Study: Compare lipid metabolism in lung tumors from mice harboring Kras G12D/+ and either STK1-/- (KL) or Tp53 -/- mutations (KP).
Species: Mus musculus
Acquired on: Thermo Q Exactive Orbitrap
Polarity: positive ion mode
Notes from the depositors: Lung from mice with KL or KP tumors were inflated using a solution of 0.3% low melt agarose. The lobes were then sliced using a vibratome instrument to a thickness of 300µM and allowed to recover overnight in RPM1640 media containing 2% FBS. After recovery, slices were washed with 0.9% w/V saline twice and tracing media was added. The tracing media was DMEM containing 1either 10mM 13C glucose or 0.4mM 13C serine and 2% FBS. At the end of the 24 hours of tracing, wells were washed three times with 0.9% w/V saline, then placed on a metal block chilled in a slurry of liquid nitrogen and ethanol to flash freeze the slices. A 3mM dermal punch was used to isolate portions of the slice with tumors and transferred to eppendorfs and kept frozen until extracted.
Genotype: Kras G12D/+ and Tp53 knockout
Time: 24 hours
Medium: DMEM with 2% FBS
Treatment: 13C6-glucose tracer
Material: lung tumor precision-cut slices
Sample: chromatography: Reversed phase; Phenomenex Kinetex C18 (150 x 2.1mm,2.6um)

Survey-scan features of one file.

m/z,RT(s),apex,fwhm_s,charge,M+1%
813.659,723,8.8e5,7,-,-
953.828,723,8.8e5,7,-,-
747.975,723,7.9e5,5,-,-
544.457,723,7.8e5,4,-,-
1449.111,723,7.2e5,4,-,-
882.791,723,6.7e5,6,-,-
858.601,723,4.2e6,6,1,52
804.575,723,1.9e6,9,1,56
808.775,723,1.9e6,7,1,53
780.589,723,1.5e6,5,-,-
830.004,723,1.4e6,5,-,-
863.617,723,1.4e6,6,-,-
1434.125,723,1.3e6,4,1,92
974.751,723,1.2e6,5,-,-
740.556,723,1.1e6,4,-,-
697.592,723,7.3e5,8,-,-
820.585,724,5.0e6,4,1,42
796.624,724,3.5e6,4,-,-
1335.852,724,1.3e6,4,1,123
1483.143,724,1.2e6,5,1,87
753.591,724,9.4e5,7,-,-
803.650,724,8.2e5,3,-,-
797.628,724,3.5e6,4,1,63
792.611,724,2.4e6,4,-,-
823.595,724,2.0e6,4,-,-
801.642,724,1.8e6,3,-,-
774.544,724,1.5e6,11,-,-
560.501,724,1.3e6,5,-,-
1534.202,724,9.9e5,3,-,-
724.682,724,6.5e5,9,-,-
1450.122,725,6.0e6,5,1,89
795.622,725,2.9e6,5,-,-
794.619,725,2.8e6,6,-,-
793.614,725,2.8e6,4,-,-
778.537,725,1.6e6,7,-,-
1492.133,725,4.4e6,6,-,-
1476.098,725,3.2e6,3,1,88
1465.172,725,2.8e6,4,1,111
1466.116,725,2.6e6,9,1,82
1479.111,725,2.2e6,4,1,92
